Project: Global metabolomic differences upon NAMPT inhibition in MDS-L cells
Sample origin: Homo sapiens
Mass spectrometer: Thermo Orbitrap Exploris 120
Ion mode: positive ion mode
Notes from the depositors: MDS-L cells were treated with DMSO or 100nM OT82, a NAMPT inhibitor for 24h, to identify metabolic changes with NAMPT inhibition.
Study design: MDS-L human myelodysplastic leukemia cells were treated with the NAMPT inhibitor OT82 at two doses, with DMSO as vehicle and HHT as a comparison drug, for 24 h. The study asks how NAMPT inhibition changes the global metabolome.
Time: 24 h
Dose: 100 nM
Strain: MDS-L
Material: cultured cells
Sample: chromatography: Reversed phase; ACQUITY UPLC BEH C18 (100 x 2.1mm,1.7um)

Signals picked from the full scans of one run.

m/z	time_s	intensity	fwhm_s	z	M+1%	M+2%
617.385	146	3.3e5	2	2	71	-
123.079	146	2.2e5	2	-	-	-
110.071	146	1.5e5	2	-	-	-
622.340	146	1.3e5	1	2	82	-
97.076	146	9.6e4	3	-	-	-
96.068	146	8.4e4	2	-	-	-
122.071	146	7.0e4	2	-	-	-
74.060	146	5.8e4	1	-	-	-
291.229	146	3.7e4	2	-	-	-
167.093	146	3.0e4	2	-	-	-
619.863	146	3.7e5	2	2	69	-
600.327	146	1.7e5	2	2	101	-
179.093	146	1.5e5	2	-	-	-
401.287	146	1.3e5	2	-	-	-
163.098	146	1.1e5	2	-	-	-
176.106	146	8.9e4	2	-	-	-
440.358	146	7.2e4	2	-	-	-
445.120	146	6.3e4	5	-	-	-
202.109	146	6.3e4	1	-	-	-
161.082	146	5.7e4	2	-	-	-
298.882	146	3.2e4	8	-	-	-
148.087	146	3.0e4	3	-	-	-
575.836	146	4.3e5	2	2	85	-
597.850	146	4.0e5	2	2	84	-
595.372	146	3.6e5	2	2	77	-
87.092	146	2.9e5	3	-	-	-
140.082	146	2.5e5	2	-	-	-
95.061	146	1.1e5	2	-	-	-
258.243	146	1.1e5	3	-	-	-
107.061	146	1.0e5	2	-	-	-
125.071	146	9.1e4	2	-	-	-
396.333	146	7.9e4	2	-	-	-
108.068	146	7.8e4	2	-	-	-
469.098	146	6.2e4	7	-	-	-
125.090	146	6.0e4	3	-	-	-
774.541	146	4.0e4	4	-	-	-
96.056	146	3.9e4	2	-	-	-
299.110	146	3.6e4	13	-	-	-
90.008	146	3.6e4	5	-	-	-
573.359	146	3.7e5	1	2	72	-
357.262	146	1.9e5	2	1	20	-
145.986	146	1.6e5	13	-	-	-
578.314	146	1.4e5	2	2	67	-
326.877	146	1.2e5	15	-	-	-
352.305	146	9.4e4	1	-	-	-
252.876	146	9.1e4	14	-	-	-
430.389	146	7.9e4	4	-	-	-
184.889	146	7.8e4	12	-	-	-
243.942	146	4.0e4	14	-	-	-
72.081	146	3.9e4	3	-	-	-
460.800	146	3.3e4	2	-	-	-
91.054	147	4.3e5	4	1	6	-
551.346	147	2.6e5	2	2	80	-
313.235	147	2.0e5	2	1	21	-
556.301	147	1.2e5	2	2	87	-
320.864	147	9.4e4	12	-	-	-
349.236	147	8.4e4	4	-	-	-
336.311	147	8.2e4	2	-	-	-
530.839	147	7.2e4	1	-	-	-
103.955	147	7.1e4	2	-	-	-
308.280	147	6.7e4	2	-	-	-
268.300	147	4.6e4	4	-	-	-
291.253	147	4.5e4	1	-	-	-
175.131	147	3.1e4	7	-	-	-
553.823	147	3.8e5	1	2	61	-
128.118	147	3.4e5	3	-	-	-
111.092	147	1.7e5	2	-	-	-
428.373	147	1.0e5	5	1	34	-
456.839	147	6.2e4	12	-	-	-
128.904	147	5.6e4	61	-	-	-
84.081	147	5.4e4	3	-	-	-
82.053	147	5.0e4	4	-	-	-
524.826	147	4.0e4	9	-	-	-
507.272	147	3.7e4	2	-	-	-
730.539	147	3.2e4	9	-	-	-
531.810	147	2.1e5	2	2	65	-
529.332	147	1.2e5	1	2	58	-
534.288	147	1.0e5	1	2	68	-
443.240	147	5.5e4	6	-	-	-
269.209	147	5.4e4	3	-	-	-
135.003	147	4.6e4	5	-	-	-
143.154	147	3.5e4	12	-	-	-
509.797	147	7.4e4	1	-	-	-
80.948	147	6.2e4	12	-	-	-
105.954	147	4.2e4	4	-	-	-
614.447	147	4.2e4	1	-	-	-
371.183	148	1.1e5	2	-	-	-
162.907	148	9.1e4	15	-	-	-
459.235	148	5.3e4	1	-	-	-
569.251	148	4.8e4	2	-	-	-
114.128	148	3.6e4	6	-	-	-
462.147	148	3.3e4	5	-	-	-
467.102	148	3.0e5	8	1	33	-
67.042	148	7.6e4	6	-	-	-
570.422	148	6.2e4	1	-	-	-
575.377	148	5.7e4	1	-	-	-
592.327	148	5.7e4	1	1	50	-
66.034	148	3.9e4	7	-	-	-
159.969	148	3.4e4	4	-	-	-
952.579	148	3.7e4	2	-	-	-
551.632	148	1.5e5	93	-	-	-
531.351	148	8.3e4	1	-	-	-
526.395	148	6.4e4	1	-	-	-
388.851	148	6.1e4	14	-	-	-
75.100	148	5.4e4	6	-	-	-
490.870	148	5.2e4	10	-	-	-
908.552	148	4.8e4	2	1	86	-
766.535	148	4.2e4	3	1	46	-
663.889	148	3.9e4	1	-	-	-
828.810	148	3.0e4	8	-	-	-
722.506	149	3.4e4	2	1	34	-
83.061	149	4.6e5	1	-	-	-
99.055	149	4.5e5	1	-	-	-
87.092	149	2.9e5	2	-	-	-
111.092	149	1.1e5	1	-	-	-
110.071	149	6.9e4	2	-	-	-
487.325	149	5.9e4	2	-	-	-
153.113	149	5.4e4	1	-	-	-
678.479	149	4.3e4	2	-	-	-
864.526	149	4.2e4	1	-	-	-
448.291	149	1.8e5	9	1	22	-
443.298	149	8.3e4	1	-	-	-
619.863	149	5.0e4	1	2	94	-
441.189	149	3.0e4	6	-	-	-
399.272	150	8.6e4	2	-	-	-
427.220	150	4.6e4	2	-	-	-
598.351	150	4.5e4	1	2	47	-
820.501	150	4.4e4	2	-	-	-
462.367	150	4.4e4	1	-	-	-
592.814	150	2.9e4	12	-	-	-
89.507	150	4.0e5	6	-	-	-
602.351	150	1.2e5	2	1	39	-
355.246	150	8.3e4	1	-	-	-
634.453	150	5.9e4	2	1	26	-
229.141	150	4.6e4	78	-	-	-
595.370	150	3.6e4	1	-	-	-
503.356	150	3.0e4	3	-	-	-
579.275	150	1.1e5	2	1	35	-
590.427	150	6.8e4	2	1	28	-
498.400	150	6.0e4	2	1	28	-
574.320	150	4.1e4	2	-	-	-
86.097	150	3.9e4	39	-	-	-
776.473	150	3.4e4	1	-	-	-
573.359	150	3.2e4	2	-	-	-
459.330	150	4.7e4	4	-	-	-
575.836	150	4.5e4	2	2	56	-
454.374	151	5.7e4	4	-	-	-
546.400	151	5.2e4	2	1	26	-
732.448	151	2.9e4	1	-	-	-
83.061	151	2.2e5	1	-	-	-
760.823	151	3.8e4	12	-	-	-
551.356	151	3.2e4	2	-	-	-
502.374	151	5.1e4	2	-	-	-
555.272	151	3.1e4	1	-	-	-
507.272	151	3.4e5	2	1	35	6
530.348	151	3.1e5	2	1	34	8
99.055	151	2.6e5	2	-	-	-
463.303	151	9.5e4	2	1	32	-
190.135	151	7.9e4	1	-	-	-
523.246	151	6.2e4	2	1	35	-
578.348	151	5.6e4	1	-	-	-
502.317	151	5.4e4	1	-	-	-
507.329	151	5.3e4	3	1	51	-
458.348	151	4.3e4	2	-	-	-
542.427	151	3.8e4	4	-	-	-
419.277	152	9.6e4	2	1	27	-
386.326	152	4.7e4	2	-	-	-
414.322	152	3.6e4	2	-	-	-
465.821	152	3.0e4	4	-	-	-
363.251	152	4.4e5	2	1	26	-
375.251	152	8.2e4	2	1	23	-
103.956	152	7.5e4	9	-	-	-
358.295	152	3.6e4	2	-	-	-
398.326	152	3.5e4	2	-	-	-
409.383	152	3.4e4	12	-	-	-
460.270	153	3.0e5	7	1	33	-
438.197	153	8.9e4	8	-	-	-
415.303	153	1.0e5	4	1	19	-
443.807	153	4.8e4	2	-	-	-
99.055	153	4.6e5	1	-	-	-
83.061	153	3.4e5	1	-	-	-
410.348	153	5.6e4	2	-	-	-
107.061	153	4.9e4	3	-	-	-
421.794	153	3.6e4	2	2	39	-
167.129	153	3.4e4	4	-	-	-
446.285	153	3.0e4	2	-	-	-
485.113	153	3.9e5	2	1	34	25
371.277	153	1.3e5	2	1	19	-
463.131	153	8.5e4	2	-	-	-
534.275	153	7.5e4	1	1	31	-
511.199	153	7.1e4	2	1	22	-
501.087	153	6.1e4	1	-	-	-
480.157	153	3.8e4	2	-	-	-
453.168	154	6.8e4	7	-	-	-
366.321	154	5.8e4	2	-	-	-
322.295	154	4.8e4	2	-	-	-
305.269	154	3.8e4	2	-	-	-
327.251	154	2.6e5	2	1	16	-
350.327	154	5.6e4	2	-	-	-
140.068	154	5.4e4	24	-	-	-
